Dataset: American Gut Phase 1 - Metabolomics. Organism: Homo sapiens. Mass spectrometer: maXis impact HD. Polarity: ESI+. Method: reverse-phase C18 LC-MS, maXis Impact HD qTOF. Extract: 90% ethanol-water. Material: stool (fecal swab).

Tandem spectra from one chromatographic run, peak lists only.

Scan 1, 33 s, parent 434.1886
ion 434.1861: 100;
ion 201.0664: 11;
ion 316.0489: 8;
ion 301.0996: 7;
ion 382.3267: 7;
ion 326.2194: 7;
ion 189.0064: 6;
ion 299.0807: 6;
ion 192.0622: 5;
ion 341.2409: 5

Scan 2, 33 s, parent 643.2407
ion 643.2487: 100;
ion 574.6302: 32;
ion 182.0893: 28;
ion 332.0903: 23;
ion 269.9451: 22;
ion 575.5954: 21;
ion 220.9346: 21;
ion 389.9857: 20;
ion 362.9939: 19;
ion 83.0240: 18

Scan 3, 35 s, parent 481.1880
ion 481.1921: 100;
ion 444.0564: 8;
ion 244.8847: 8;
ion 243.8369: 8;
ion 295.0277: 8;
ion 298.8547: 7;
ion 479.2636: 6;
ion 412.1805: 6;
ion 227.0817: 6;
ion 274.0478: 6

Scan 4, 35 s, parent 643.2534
ion 330.0973: 100;
ion 641.0010: 65;
ion 183.0906: 57;
ion 275.0271: 51;
ion 165.0565: 41;
ion 329.0801: 41;
ion 362.0771: 41;
ion 641.2358: 38;
ion 622.0126: 36;
ion 326.0855: 35

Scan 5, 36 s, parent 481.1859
ion 481.1898: 100;
ion 269.9594: 8;
ion 263.0891: 7;
ion 463.1829: 7;
ion 179.0047: 6;
ion 233.0208: 6;
ion 299.0085: 6;
ion 452.7001: 5;
ion 478.6837: 5;
ion 178.9090: 5

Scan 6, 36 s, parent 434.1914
ion 434.1901: 100;
ion 363.0539: 7;
ion 267.1968: 7;
ion 294.3209: 7;
ion 257.1959: 7;
ion 289.1689: 7;
ion 235.0614: 6;
ion 262.0719: 6;
ion 274.1523: 6;
ion 145.1584: 6

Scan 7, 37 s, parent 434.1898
ion 434.1897: 100;
ion 416.1853: 11;
ion 257.2011: 9;
ion 267.1776: 9;
ion 201.0665: 8;
ion 152.0316: 8;
ion 417.1873: 8;
ion 325.1570: 7;
ion 214.9702: 6;
ion 127.0854: 5

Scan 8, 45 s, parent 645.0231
ion 643.2381: 100;
ion 645.0162: 72;
ion 463.1763: 24;
ion 279.9979: 17;
ion 330.1124: 16;
ion 289.0073: 15;
ion 249.0726: 15;
ion 258.0590: 14;
ion 349.1386: 14;
ion 642.2534: 14

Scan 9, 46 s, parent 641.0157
ion 185.0757: 100;
ion 330.0689: 80;
ion 139.0355: 76;
ion 602.0168: 76;
ion 603.0280: 76;
ion 452.5414: 73;
ion 562.1328: 69;
ion 168.0679: 64;
ion 330.0931: 60;
ion 177.0456: 58

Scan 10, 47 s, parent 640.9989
ion 330.1121: 100;
ion 641.0036: 82;
ion 246.9295: 59;
ion 326.0984: 59;
ion 536.6559: 53;
ion 411.7989: 50;
ion 463.1897: 50;
ion 614.5479: 49;
ion 309.7609: 47;
ion 240.0718: 46

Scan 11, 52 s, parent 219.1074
ion 217.1082: 100;
ion 219.1097: 82;
ion 163.0784: 30;
ion 143.0484: 29;
ion 209.0713: 27;
ion 184.9895: 26;
ion 200.9350: 26;
ion 194.9444: 23;
ion 140.9016: 20;
ion 154.8898: 19

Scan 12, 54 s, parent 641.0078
ion 231.0703: 100;
ion 602.0250: 97;
ion 293.0409: 94;
ion 535.5924: 94;
ion 467.9449: 92;
ion 264.1933: 83;
ion 444.1485: 78;
ion 362.1133: 72;
ion 561.9999: 72;
ion 622.8671: 72

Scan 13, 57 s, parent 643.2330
ion 640.9906: 100;
ion 463.1756: 94;
ion 603.0350: 86;
ion 240.0779: 69;
ion 311.0419: 69;
ion 242.9284: 65;
ion 455.6848: 63;
ion 256.9977: 61;
ion 456.8791: 61;
ion 602.0234: 59

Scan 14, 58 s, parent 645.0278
ion 643.2430: 100;
ion 463.1848: 83;
ion 193.9887: 38;
ion 240.9818: 35;
ion 135.0042: 30;
ion 533.4711: 30;
ion 592.6891: 29;
ion 556.0265: 27;
ion 588.9277: 25;
ion 386.9976: 23

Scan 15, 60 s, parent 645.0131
ion 643.2441: 100;
ion 645.0039: 90;
ion 463.1706: 45;
ion 85.0250: 38;
ion 478.0063: 38;
ion 378.0882: 34;
ion 622.0054: 34;
ion 643.1130: 33;
ion 546.0848: 30;
ion 490.9166: 27

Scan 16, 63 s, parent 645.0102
ion 645.0157: 100;
ion 643.2330: 86;
ion 566.5063: 24;
ion 463.1882: 23;
ion 611.0024: 21;
ion 395.8557: 19;
ion 641.0115: 19;
ion 482.8167: 18;
ion 643.1769: 17;
ion 622.0267: 16

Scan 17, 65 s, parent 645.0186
ion 643.2449: 100;
ion 487.5555: 39;
ion 418.1631: 34;
ion 572.8209: 27;
ion 598.2445: 25;
ion 622.0369: 25;
ion 463.1515: 24;
ion 570.0816: 23;
ion 545.7587: 22;
ion 599.9431: 22

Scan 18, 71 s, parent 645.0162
ion 645.0141: 100;
ion 643.2385: 59;
ion 393.9650: 36;
ion 516.1486: 32;
ion 80.0277: 31;
ion 142.9501: 29;
ion 184.9642: 26;
ion 536.1522: 26;
ion 322.7875: 23;
ion 206.9670: 22

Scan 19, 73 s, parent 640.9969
ion 641.0016: 100;
ion 351.9431: 63;
ion 274.9299: 49;
ion 357.2110: 44;
ion 521.8857: 42;
ion 562.0146: 42;
ion 591.9131: 42;
ion 529.6214: 40;
ion 240.0793: 38;
ion 288.1850: 37

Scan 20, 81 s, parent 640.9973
ion 435.9804: 100;
ion 352.0572: 71;
ion 525.0896: 67;
ion 507.6075: 65;
ion 267.9221: 62;
ion 350.0499: 58;
ion 252.0096: 56;
ion 620.2811: 56;
ion 639.0739: 56;
ion 385.0511: 48

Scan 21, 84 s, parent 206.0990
ion 188.0709: 100;
ion 146.0604: 31;
ion 118.0663: 23;
ion 189.0707: 13;
ion 132.0796: 9;
ion 159.0940: 8;
ion 144.0800: 6;
ion 117.0576: 6;
ion 128.9574: 5;
ion 160.0961: 4

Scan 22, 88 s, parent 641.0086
ion 641.0009: 100;
ion 602.0273: 89;
ion 501.7534: 33;
ion 444.8183: 32;
ion 298.0451: 30;
ion 130.0670: 25;
ion 499.5537: 24;
ion 226.9168: 22;
ion 444.8600: 22;
ion 597.8703: 20

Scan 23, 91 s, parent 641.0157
ion 617.8650: 100;
ion 622.0231: 100;
ion 630.9997: 100;
ion 336.9449: 94;
ion 505.5821: 94;
ion 370.0645: 88;
ion 195.1082: 81;
ion 582.0078: 81;
ion 311.9500: 78;
ion 578.0937: 75

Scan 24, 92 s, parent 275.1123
ion 275.1105: 100;
ion 229.9911: 10;
ion 172.0997: 9;
ion 81.0323: 7;
ion 201.9268: 7;
ion 246.9543: 6;
ion 111.0699: 6;
ion 229.9375: 5;
ion 157.0992: 5;
ion 160.0394: 5

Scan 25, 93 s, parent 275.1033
ion 231.0814: 100;
ion 259.1121: 91;
ion 197.0824: 84;
ion 217.0544: 79;
ion 235.0387: 79;
ion 228.9647: 77;
ion 198.9287: 70;
ion 166.9791: 63;
ion 219.1192: 51;
ion 233.1301: 51

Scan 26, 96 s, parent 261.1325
ion 261.1315: 100;
ion 84.0428: 19;
ion 132.1017: 17;
ion 255.1154: 14;
ion 86.0966: 14;
ion 109.1004: 11;
ion 221.0137: 9;
ion 238.9716: 7;
ion 254.0291: 7;
ion 244.1138: 6

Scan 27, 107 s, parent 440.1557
ion 440.1521: 100;
ion 243.0388: 12;
ion 247.1020: 11;
ion 250.0745: 10;
ion 393.9427: 10;
ion 187.1775: 10;
ion 371.9306: 9;
ion 150.9272: 9;
ion 202.0509: 9;
ion 152.9867: 9

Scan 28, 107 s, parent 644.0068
ion 644.0090: 100;
ion 641.0020: 32;
ion 602.0222: 9;
ion 520.9929: 7;
ion 622.0357: 6;
ion 577.6202: 5;
ion 265.9381: 5;
ion 550.6774: 5;
ion 188.7984: 5;
ion 243.9217: 5

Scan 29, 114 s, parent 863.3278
ion 863.3320: 100;
ion 463.1792: 13;
ion 220.0646: 8;
ion 490.4749: 7;
ion 482.4683: 6;
ion 643.2325: 6;
ion 221.1086: 6;
ion 561.1638: 6;
ion 803.3179: 6;
ion 247.0402: 6

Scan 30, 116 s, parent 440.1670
ion 220.0549: 100;
ion 301.0876: 94;
ion 198.0443: 88;
ion 260.1013: 87;
ion 231.0215: 75;
ion 349.1465: 71;
ion 229.0626: 69;
ion 350.1163: 69;
ion 133.9693: 67;
ion 85.0277: 65

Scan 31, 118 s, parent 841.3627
ion 279.1400: 100;
ion 143.0703: 70;
ion 441.1939: 38;
ion 185.0808: 36;
ion 221.0997: 35;
ion 280.1479: 19;
ion 622.0256: 17;
ion 179.0926: 12;
ion 481.1165: 12;
ion 113.0592: 11

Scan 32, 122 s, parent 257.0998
ion 257.0995: 100;
ion 243.9209: 11;
ion 210.1320: 10;
ion 255.1131: 9;
ion 140.0653: 8;
ion 164.0912: 8;
ion 239.0689: 7;
ion 133.0845: 6;
ion 231.9130: 5;
ion 217.1600: 5

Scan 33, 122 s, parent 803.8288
ion 143.0700: 100;
ion 203.0882: 50;
ion 221.1012: 38;
ion 85.0273: 30;
ion 384.1546: 23;
ion 441.1998: 19;
ion 145.0542: 15;
ion 97.0284: 14;
ion 604.2587: 14;
ion 113.0591: 13

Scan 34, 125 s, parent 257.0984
ion 257.0975: 100;
ion 238.0543: 8;
ion 208.9924: 6;
ion 239.1496: 6;
ion 141.0711: 4;
ion 197.0826: 4;
ion 118.9656: 4;
ion 129.0944: 4;
ion 156.0736: 4;
ion 215.1142: 4

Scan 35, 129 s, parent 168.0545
ion 168.0536: 100;
ion 139.0520: 27;
ion 84.9587: 14;
ion 135.0506: 12;
ion 125.0287: 11;
ion 125.9890: 9;
ion 126.0320: 8;
ion 113.0345: 8;
ion 143.9958: 8;
ion 162.0111: 6

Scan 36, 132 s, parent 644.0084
ion 644.0109: 100;
ion 143.0706: 44;
ion 641.0068: 39;
ion 221.1034: 24;
ion 641.5146: 24;
ion 203.0885: 20;
ion 618.2930: 14;
ion 243.1060: 12;
ion 85.0270: 11;
ion 351.9852: 11

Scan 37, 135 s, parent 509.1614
ion 509.1650: 100;
ion 452.7972: 10;
ion 156.0534: 9;
ion 212.9921: 9;
ion 329.1539: 9;
ion 506.1841: 9;
ion 507.2013: 9;
ion 142.0546: 9;
ion 283.1001: 9;
ion 295.9174: 9

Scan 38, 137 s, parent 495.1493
ion 495.1469: 100;
ion 401.1476: 12;
ion 299.0646: 12;
ion 327.1506: 11;
ion 375.2086: 11;
ion 136.0754: 11;
ion 455.1675: 11;
ion 475.2371: 11;
ion 196.0785: 10;
ion 259.9694: 9

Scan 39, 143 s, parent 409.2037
ion 409.2026: 100;
ion 391.1911: 31;
ion 407.2358: 14;
ion 323.1936: 10;
ion 407.1902: 9;
ion 390.2064: 7;
ion 230.1396: 6;
ion 168.1047: 6;
ion 246.1809: 6;
ion 251.0514: 6

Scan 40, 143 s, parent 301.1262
ion 301.1269: 100;
ion 157.1349: 11;
ion 202.1394: 4;
ion 119.0502: 4;
ion 170.9910: 4;
ion 171.1057: 4;
ion 284.1971: 4;
ion 86.0976: 3;
ion 163.0227: 3;
ion 143.1165: 3

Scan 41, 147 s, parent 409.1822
ion 407.1885: 100;
ion 409.1829: 73;
ion 371.2253: 3

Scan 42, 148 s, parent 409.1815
ion 407.1887: 100;
ion 409.1844: 56;
ion 349.1807: 6

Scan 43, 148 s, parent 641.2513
ion 371.2273: 100;
ion 372.2289: 14;
ion 156.0114: 12;
ion 133.0846: 12;
ion 89.0596: 11;
ion 271.0342: 10;
ion 177.1122: 7;
ion 327.1989: 3;
ion 373.2355: 2

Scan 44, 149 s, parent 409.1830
ion 407.1884: 100;
ion 409.1842: 16;
ion 349.1826: 12

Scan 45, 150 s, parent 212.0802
ion 212.0802: 100;
ion 183.0770: 28;
ion 139.0509: 14;
ion 175.1179: 12;
ion 174.0791: 10;
ion 161.0664: 9;
ion 113.0379: 8;
ion 132.0991: 8;
ion 148.0586: 8;
ion 186.1993: 8

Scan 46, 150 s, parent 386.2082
ion 371.2256: 100;
ion 89.0593: 50;
ion 133.0853: 48;
ion 177.1100: 20;
ion 103.0370: 18;
ion 147.0634: 10;
ion 131.0712: 7;
ion 372.2287: 7;
ion 283.1747: 7;
ion 221.1373: 6

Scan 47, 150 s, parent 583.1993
ion 583.2022: 100;
ion 463.2675: 15;
ion 463.2441: 13;
ion 464.2592: 13;
ion 580.2222: 11;
ion 235.0899: 11;
ion 485.3072: 11;
ion 235.0271: 10;
ion 498.0728: 10;
ion 359.0900: 10

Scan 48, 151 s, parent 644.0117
ion 644.0118: 100;
ion 641.0022: 30;
ion 625.2758: 10;
ion 185.0988: 10;
ion 418.1710: 9;
ion 457.9705: 8;
ion 602.0359: 8;
ion 362.0644: 8;
ion 219.0658: 8;
ion 145.9958: 8

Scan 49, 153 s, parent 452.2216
ion 452.2180: 100;
ion 450.2203: 16;
ion 229.1185: 14;
ion 242.1077: 13;
ion 363.1717: 12;
ion 171.0657: 11;
ion 433.2245: 10;
ion 380.7349: 9;
ion 407.1894: 8;
ion 432.6725: 8

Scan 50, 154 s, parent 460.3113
ion 460.3093: 100;
ion 415.2545: 72;
ion 133.0852: 22;
ion 221.1373: 12;
ion 439.2111: 11;
ion 416.2606: 10;
ion 440.2050: 6;
ion 89.0569: 6;
ion 328.1989: 5;
ion 141.0708: 4

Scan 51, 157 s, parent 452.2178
ion 452.2188: 100;
ion 393.2101: 52;
ion 394.2097: 8

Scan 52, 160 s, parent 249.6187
ion 227.1039: 100;
ion 205.0929: 25;
ion 183.0773: 23;
ion 163.0267: 22;
ion 207.0523: 22;
ion 233.0699: 18;
ion 161.0622: 17;
ion 174.0704: 12;
ion 225.0661: 9;
ion 181.0358: 8

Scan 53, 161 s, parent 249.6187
ion 227.1042: 100;
ion 205.0903: 68;
ion 183.0772: 60;
ion 207.0522: 44;
ion 233.0704: 40;
ion 145.0173: 32;
ion 189.0426: 28;
ion 161.0645: 17;
ion 148.0568: 15;
ion 139.0487: 15

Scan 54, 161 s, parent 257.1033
ion 257.1003: 100;
ion 147.0391: 36;
ion 249.0374: 33;
ion 160.0421: 23;
ion 182.0587: 22;
ion 204.0649: 21;
ion 146.0394: 17;
ion 178.9970: 15;
ion 234.9819: 15;
ion 89.0584: 13

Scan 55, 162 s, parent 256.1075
ion 256.1071: 100;
ion 249.0357: 25;
ion 147.0402: 24;
ion 183.0773: 20;
ion 160.0446: 18;
ion 223.0254: 17;
ion 234.1035: 16;
ion 207.0573: 15;
ion 155.0455: 11;
ion 233.0389: 11

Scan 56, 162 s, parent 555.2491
ion 425.1899: 100;
ion 295.1286: 45;
ion 427.1863: 30;
ion 147.0571: 29;
ion 426.1876: 28;
ion 459.2829: 27;
ion 552.3043: 26;
ion 537.2374: 25;
ion 249.1259: 20;
ion 407.1837: 17

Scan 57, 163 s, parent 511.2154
ion 509.2209: 100;
ion 511.2120: 42;
ion 288.0884: 5;
ion 100.0872: 4;
ion 333.4109: 4;
ion 263.1272: 4;
ion 289.0887: 4;
ion 421.1735: 4;
ion 259.0110: 4;
ion 479.2428: 4

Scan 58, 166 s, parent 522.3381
ion 503.3062: 100;
ion 520.3332: 85;
ion 133.0853: 41;
ion 89.0593: 40;
ion 504.3098: 21;
ion 177.1119: 20;
ion 221.1376: 6;
ion 505.3138: 5;
ion 522.3371: 4;
ion 459.2777: 4

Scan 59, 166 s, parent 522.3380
ion 503.3055: 100;
ion 520.3327: 98;
ion 133.0856: 46;
ion 89.0593: 36;
ion 504.3098: 22;
ion 177.1115: 19;
ion 221.1377: 8;
ion 505.3128: 5;
ion 522.3380: 5;
ion 87.0439: 4

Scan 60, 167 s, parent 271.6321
ion 249.1167: 100;
ion 227.1033: 49;
ion 189.0427: 37;
ion 251.0804: 35;
ion 207.0536: 34;
ion 161.0639: 31;
ion 233.0696: 17;
ion 145.0168: 17;
ion 174.0763: 16;
ion 196.0838: 15

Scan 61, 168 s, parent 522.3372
ion 503.3059: 100;
ion 520.3325: 86;
ion 133.0855: 42;
ion 89.0593: 35;
ion 177.1116: 21;
ion 504.3108: 20;
ion 522.3364: 6;
ion 221.1374: 5;
ion 505.3090: 4;
ion 265.1620: 4

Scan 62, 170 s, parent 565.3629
ion 547.3314: 100;
ion 133.0853: 53;
ion 89.0594: 52;
ion 565.3635: 44;
ion 548.3351: 24;
ion 177.1114: 20;
ion 221.1385: 6;
ion 265.1638: 5;
ion 549.3395: 5;
ion 134.0898: 5

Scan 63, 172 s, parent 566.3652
ion 564.3593: 100;
ion 547.3323: 63;
ion 133.0853: 32;
ion 89.0594: 30;
ion 177.1116: 17;
ion 548.3352: 16;
ion 566.3641: 5;
ion 549.3386: 4;
ion 221.1376: 4;
ion 87.0433: 3

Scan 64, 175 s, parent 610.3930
ion 608.3851: 100;
ion 591.3598: 42;
ion 133.0856: 27;
ion 89.0595: 26;
ion 592.3627: 13;
ion 177.1114: 10;
ion 610.3909: 6;
ion 221.1373: 4;
ion 87.0436: 3;
ion 593.3592: 3

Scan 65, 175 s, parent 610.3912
ion 608.3850: 100;
ion 591.3582: 44;
ion 133.0853: 27;
ion 89.0596: 24;
ion 592.3630: 11;
ion 177.1113: 10;
ion 610.3909: 7;
ion 87.0435: 3;
ion 221.1384: 3;
ion 593.3610: 3

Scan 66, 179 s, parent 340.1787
ion 340.1791: 100;
ion 144.0842: 2;
ion 338.1682: 2;
ion 87.0442: 2;
ion 330.6910: 2;
ion 129.0898: 2;
ion 84.0778: 1;
ion 209.0876: 1;
ion 209.7937: 1;
ion 188.1052: 1

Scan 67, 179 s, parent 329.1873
ion 89.0601: 100;
ion 144.0769: 82;
ion 133.0842: 53;
ion 166.0893: 47;
ion 188.1033: 22;
ion 217.1108: 16;
ion 221.1405: 15;
ion 239.1489: 14;
ion 80.0566: 10;
ion 177.1149: 9

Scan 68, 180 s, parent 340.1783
ion 340.1780: 100;
ion 89.0596: 4;
ion 338.1742: 3;
ion 133.0834: 2;
ion 166.0891: 2;
ion 144.0743: 2;
ion 337.6707: 1;
ion 177.1007: 1;
ion 91.0612: 1;
ion 167.0976: 1

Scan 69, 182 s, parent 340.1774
ion 340.1784: 100;
ion 338.1743: 3;
ion 89.0594: 2;
ion 133.0893: 2;
ion 134.0894: 2;
ion 166.1051: 2;
ion 276.1997: 2;
ion 234.0767: 2;
ion 188.1023: 1;
ion 263.1272: 1

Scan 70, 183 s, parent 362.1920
ion 362.1906: 100;
ion 89.0592: 6;
ion 144.0768: 3;
ion 360.1879: 3;
ion 133.0842: 3;
ion 188.1036: 2;
ion 351.7039: 2;
ion 359.6864: 2;
ion 166.0916: 1;
ion 360.6802: 1

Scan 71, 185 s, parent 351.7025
ion 89.0587: 100;
ion 144.0764: 63;
ion 133.0856: 57;
ion 166.0889: 45;
ion 177.1136: 28;
ion 188.1038: 27;
ion 210.1162: 17;
ion 221.1392: 8;
ion 134.0921: 6;
ion 232.1305: 6

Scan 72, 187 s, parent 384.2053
ion 384.2050: 100;
ion 89.0587: 8;
ion 166.0916: 6;
ion 133.0858: 5;
ion 381.6976: 4;
ion 188.1026: 4;
ion 177.1124: 4;
ion 144.0784: 3;
ion 373.2126: 3;
ion 373.7162: 3

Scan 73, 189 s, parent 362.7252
ion 89.0598: 100;
ion 133.0855: 59;
ion 155.0991: 33;
ion 177.1108: 23;
ion 124.0817: 18;
ion 102.0678: 18;
ion 146.0986: 14;
ion 80.0544: 10;
ion 221.1337: 9;
ion 199.1257: 9

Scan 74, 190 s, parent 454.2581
ion 89.0585: 100;
ion 133.0869: 66;
ion 349.1825: 30;
ion 454.2542: 30;
ion 261.1284: 28;
ion 432.2632: 21;
ion 145.0846: 18;
ion 229.1514: 15;
ion 405.2128: 15;
ion 393.2171: 14

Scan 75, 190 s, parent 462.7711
ion 89.0586: 100;
ion 133.0855: 84;
ion 454.2599: 72;
ion 443.2673: 37;
ion 454.7566: 35;
ion 269.1503: 22;
ion 349.1934: 19;
ion 455.2646: 16;
ion 335.1800: 12;
ion 221.1402: 11

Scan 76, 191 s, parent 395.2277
ion 133.0858: 100;
ion 89.0596: 99;
ion 177.1122: 41;
ion 166.0888: 41;
ion 188.1030: 35;
ion 144.0774: 33;
ion 221.1396: 32;
ion 210.1164: 29;
ion 232.1293: 17;
ion 384.2388: 14

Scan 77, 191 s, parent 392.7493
ion 89.0594: 100;
ion 177.1124: 66;
ion 133.0842: 66;
ion 221.1381: 45;
ion 199.1227: 19;
ion 166.0893: 16;
ion 144.0769: 15;
ion 243.1454: 14;
ion 155.1014: 13;
ion 210.1147: 11

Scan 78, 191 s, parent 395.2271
ion 89.0596: 100;
ion 133.0856: 90;
ion 177.1114: 53;
ion 188.1011: 27;
ion 166.0880: 22;
ion 210.1186: 20;
ion 221.1370: 17;
ion 144.0777: 16;
ion 232.1301: 12;
ion 199.1283: 12

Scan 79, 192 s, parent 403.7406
ion 89.0590: 100;
ion 133.0850: 74;
ion 166.0886: 45;
ion 144.0770: 34;
ion 395.2266: 34;
ion 188.1024: 23;
ion 177.1112: 22;
ion 384.2291: 17;
ion 395.7276: 14;
ion 254.1412: 14

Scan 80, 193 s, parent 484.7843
ion 89.0592: 100;
ion 476.2717: 59;
ion 133.0853: 35;
ion 349.1844: 21;
ion 305.1608: 20;
ion 291.1585: 19;
ion 465.7824: 19;
ion 432.2576: 18;
ion 481.2625: 16;
ion 465.2784: 16

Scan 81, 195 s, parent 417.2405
ion 89.0592: 100;
ion 133.0848: 88;
ion 177.1135: 65;
ion 166.0892: 50;
ion 221.1404: 24;
ion 144.0753: 21;
ion 188.1006: 15;
ion 232.1298: 15;
ion 80.0540: 15;
ion 210.1154: 14

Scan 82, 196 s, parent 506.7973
ion 498.2823: 100;
ion 133.0857: 65;
ion 89.0579: 60;
ion 498.7906: 41;
ion 488.2973: 31;
ion 349.1815: 23;
ion 487.3241: 22;
ion 487.2871: 20;
ion 261.1265: 20;
ion 312.6743: 20

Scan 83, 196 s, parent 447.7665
ion 89.0597: 100;
ion 133.0850: 89;
ion 439.2527: 57;
ion 177.1112: 35;
ion 144.0773: 29;
ion 188.1019: 28;
ion 210.1149: 23;
ion 166.0894: 22;
ion 243.1525: 14;
ion 440.2580: 14

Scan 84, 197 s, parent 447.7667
ion 133.0853: 100;
ion 89.0593: 89;
ion 188.1027: 60;
ion 439.2559: 56;
ion 177.1112: 40;
ion 166.0908: 40;
ion 232.1285: 38;
ion 144.0768: 37;
ion 439.7512: 36;
ion 210.1160: 34

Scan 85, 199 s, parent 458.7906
ion 457.2363: 100;
ion 133.0858: 81;
ion 177.1123: 54;
ion 89.0599: 45;
ion 155.0976: 23;
ion 188.1026: 22;
ion 221.1378: 20;
ion 166.0907: 16;
ion 450.2761: 14;
ion 199.1277: 14

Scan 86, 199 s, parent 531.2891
ion 531.2867: 100;
ion 520.8018: 20;
ion 89.0588: 17;
ion 520.3079: 16;
ion 481.2547: 15;
ion 449.2357: 14;
ion 133.0862: 14;
ion 506.2727: 14;
ion 529.7814: 12;
ion 528.3009: 12

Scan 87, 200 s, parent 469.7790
ion 89.0584: 100;
ion 133.0845: 69;
ion 461.2632: 53;
ion 166.0887: 43;
ion 144.0758: 39;
ion 177.1146: 38;
ion 232.1296: 34;
ion 188.1035: 34;
ion 459.3053: 27;
ion 210.1159: 23

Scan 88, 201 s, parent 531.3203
ion 133.0837: 100;
ion 177.1130: 55;
ion 89.0606: 45;
ion 520.2998: 25;
ion 283.1708: 21;
ion 528.2891: 21;
ion 219.0360: 20;
ion 187.1017: 20;
ion 303.1666: 17;
ion 367.2191: 17

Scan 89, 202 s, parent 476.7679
ion 177.1087: 100;
ion 89.0604: 88;
ion 133.0848: 77;
ion 87.0455: 73;
ion 261.1345: 56;
ion 217.1176: 41;
ion 472.2901: 37;
ion 131.0688: 35;
ion 144.0676: 30;
ion 203.0667: 29

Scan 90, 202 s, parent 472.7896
ion 133.0844: 100;
ion 89.0589: 79;
ion 221.1387: 34;
ion 199.1254: 28;
ion 177.1103: 25;
ion 87.0451: 22;
ion 146.0936: 19;
ion 155.0964: 13;
ion 102.0669: 11;
ion 239.1477: 11

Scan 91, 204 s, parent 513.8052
ion 133.0855: 100;
ion 89.0600: 64;
ion 505.2931: 55;
ion 232.1290: 33;
ion 210.1145: 29;
ion 177.1093: 29;
ion 506.2909: 21;
ion 276.1525: 17;
ion 505.7943: 16;
ion 502.8117: 15

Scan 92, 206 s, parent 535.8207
ion 133.0872: 100;
ion 89.0606: 86;
ion 527.3057: 61;
ion 232.1261: 42;
ion 527.8205: 32;
ion 144.0807: 29;
ion 166.0904: 26;
ion 177.1124: 24;
ion 516.3177: 20;
ion 516.8255: 20

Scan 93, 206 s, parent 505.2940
ion 133.0853: 100;
ion 89.0591: 66;
ion 166.0909: 30;
ion 188.1032: 27;
ion 254.1392: 22;
ion 221.1382: 16;
ion 144.0751: 15;
ion 144.0321: 11;
ion 505.2865: 10;
ion 173.0840: 10

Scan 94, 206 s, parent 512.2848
ion 133.0844: 100;
ion 89.0594: 84;
ion 177.1105: 82;
ion 188.1046: 54;
ion 505.7942: 41;
ion 221.1358: 39;
ion 166.0905: 27;
ion 210.1193: 23;
ion 102.0686: 19;
ion 239.1168: 19

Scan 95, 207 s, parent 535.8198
ion 133.0851: 100;
ion 527.3047: 88;
ion 535.8174: 81;
ion 89.0591: 62;
ion 527.8083: 58;
ion 188.1028: 50;
ion 210.1151: 46;
ion 177.1119: 43;
ion 528.3132: 41;
ion 524.8294: 37

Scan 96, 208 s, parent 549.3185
ion 89.0591: 100;
ion 133.0856: 64;
ion 177.1121: 40;
ion 166.0889: 33;
ion 232.1324: 25;
ion 254.1442: 21;
ion 210.1169: 20;
ion 188.1035: 19;
ion 175.0964: 16;
ion 546.2922: 16

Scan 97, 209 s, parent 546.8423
ion 89.0591: 100;
ion 545.2868: 94;
ion 133.0852: 84;
ion 177.1128: 53;
ion 199.1275: 42;
ion 188.1022: 40;
ion 144.0793: 30;
ion 221.1331: 29;
ion 243.1561: 20;
ion 265.1674: 19

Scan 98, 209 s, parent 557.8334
ion 133.0871: 100;
ion 557.8292: 96;
ion 549.3198: 83;
ion 89.0610: 69;
ion 549.8235: 68;
ion 177.1110: 52;
ion 188.1016: 44;
ion 546.8376: 33;
ion 221.1384: 33;
ion 232.1278: 30

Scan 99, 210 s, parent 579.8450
ion 571.3338: 100;
ion 89.0585: 91;
ion 579.8388: 76;
ion 177.1123: 52;
ion 188.1022: 45;
ion 265.1606: 45;
ion 298.1682: 42;
ion 133.0874: 41;
ion 571.8243: 40;
ion 276.1641: 38

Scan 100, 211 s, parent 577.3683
ion 133.0855: 100;
ion 571.3491: 70;
ion 89.0584: 48;
ion 568.8621: 46;
ion 265.1637: 33;
ion 571.8331: 32;
ion 177.1125: 26;
ion 254.1411: 25;
ion 210.1149: 24;
ion 144.0793: 23

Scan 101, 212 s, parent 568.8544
ion 133.0852: 100;
ion 89.0585: 69;
ion 177.1094: 42;
ion 567.3048: 41;
ion 221.1376: 26;
ion 254.1435: 25;
ion 243.1500: 15;
ion 166.0841: 14;
ion 199.1222: 14;
ion 155.0978: 13

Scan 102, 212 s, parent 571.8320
ion 133.0858: 100;
ion 177.1125: 88;
ion 89.0590: 60;
ion 210.1178: 25;
ion 232.1269: 22;
ion 163.1155: 20;
ion 175.1009: 20;
ion 243.1518: 18;
ion 188.1025: 16;
ion 218.0939: 15

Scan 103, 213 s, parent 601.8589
ion 601.8589: 100;
ion 593.3417: 88;
ion 89.0592: 71;
ion 133.0856: 61;
ion 593.8398: 44;
ion 590.8694: 38;
ion 276.1535: 36;
ion 144.0769: 24;
ion 177.1129: 24;
ion 594.3486: 18

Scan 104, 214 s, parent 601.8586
ion 89.0593: 100;
ion 601.8594: 73;
ion 177.1123: 49;
ion 593.3418: 47;
ion 133.0845: 42;
ion 593.8523: 36;
ion 232.1303: 19;
ion 221.1364: 17;
ion 525.2911: 17;
ion 582.3555: 15

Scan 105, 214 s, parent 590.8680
ion 89.0594: 100;
ion 133.0836: 73;
ion 589.3155: 57;
ion 177.1112: 54;
ion 221.1353: 46;
ion 102.0675: 28;
ion 232.1278: 23;
ion 295.6893: 22;
ion 80.0536: 21;
ion 144.0795: 20

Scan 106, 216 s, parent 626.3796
ion 623.0320: 100;
ion 624.0327: 24;
ion 133.0855: 14;
ion 177.1121: 11;
ion 623.8743: 9;
ion 89.0598: 9;
ion 221.1371: 8;
ion 541.0101: 7;
ion 199.1250: 6;
ion 622.0270: 6

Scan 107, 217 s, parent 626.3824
ion 623.0316: 100;
ion 624.0322: 27;
ion 133.0843: 18;
ion 89.0594: 13;
ion 177.1118: 11;
ion 541.0049: 7;
ion 622.0293: 5;
ion 199.1237: 4;
ion 623.8705: 4;
ion 559.0190: 4

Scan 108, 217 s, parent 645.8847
ion 645.8904: 100;
ion 89.0585: 88;
ion 643.4052: 85;
ion 177.1111: 70;
ion 133.0846: 49;
ion 644.0190: 47;
ion 637.3822: 43;
ion 637.8738: 36;
ion 643.9116: 27;
ion 144.0773: 26

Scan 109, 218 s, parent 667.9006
ion 667.9005: 100;
ion 89.0584: 80;
ion 656.9138: 54;
ion 133.0860: 36;
ion 659.8926: 36;
ion 665.4164: 31;
ion 177.1111: 25;
ion 193.0516: 20;
ion 221.1373: 19;
ion 665.9197: 18

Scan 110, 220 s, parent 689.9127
ion 689.9151: 100;
ion 133.0873: 62;
ion 687.4269: 42;
ion 89.0596: 31;
ion 177.1099: 27;
ion 681.3945: 26;
ion 687.9329: 24;
ion 678.9091: 20;
ion 144.0747: 19;
ion 232.1287: 15

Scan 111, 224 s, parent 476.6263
ion 89.0585: 100;
ion 133.0851: 90;
ion 177.1122: 58;
ion 155.1011: 20;
ion 87.0439: 20;
ion 102.0663: 17;
ion 124.0817: 14;
ion 146.0937: 13;
ion 80.0536: 12;
ion 178.1151: 11

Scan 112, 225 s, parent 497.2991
ion 215.1260: 100;
ion 133.0856: 74;
ion 89.0602: 63;
ion 177.1093: 41;
ion 479.2834: 32;
ion 166.0898: 26;
ion 144.0763: 17;
ion 221.1424: 14;
ion 259.1531: 14;
ion 303.1819: 14

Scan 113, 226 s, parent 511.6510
ion 89.0588: 100;
ion 215.1289: 99;
ion 133.0851: 70;
ion 177.1103: 61;
ion 188.1048: 25;
ion 479.2899: 21;
ion 221.1362: 19;
ion 166.0896: 17;
ion 155.0996: 16;
ion 102.0665: 16

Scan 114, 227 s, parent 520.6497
ion 133.0856: 100;
ion 89.0594: 78;
ion 155.0996: 50;
ion 177.1128: 40;
ion 221.1361: 32;
ion 102.0673: 23;
ion 124.0780: 20;
ion 243.1502: 18;
ion 144.0744: 15;
ion 175.0966: 14

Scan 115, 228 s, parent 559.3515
ion 215.1272: 100;
ion 216.1287: 20;
ion 259.1528: 19;
ion 541.3195: 17;
ion 559.3506: 13;
ion 303.1832: 13;
ion 557.3072: 11;
ion 523.3102: 10;
ion 133.0830: 9;
ion 347.2058: 6

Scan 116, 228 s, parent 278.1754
ion 278.1715: 100;
ion 86.0961: 14;
ion 168.1368: 13;
ion 133.0626: 7;
ion 163.0058: 6;
ion 260.1715: 6;
ion 221.0820: 5;
ion 112.0798: 4;
ion 178.9759: 4;
ion 116.0668: 4

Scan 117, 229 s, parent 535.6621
ion 133.0852: 100;
ion 89.0596: 74;
ion 177.1136: 43;
ion 155.0984: 37;
ion 533.2650: 31;
ion 146.0941: 27;
ion 102.0663: 25;
ion 124.0804: 23;
ion 221.1353: 21;
ion 210.1188: 20

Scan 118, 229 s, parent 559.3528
ion 215.1277: 100;
ion 133.0840: 20;
ion 559.3491: 19;
ion 541.3234: 18;
ion 259.1543: 17;
ion 523.3104: 15;
ion 89.0609: 15;
ion 303.1761: 13;
ion 216.1309: 13;
ion 199.1236: 10
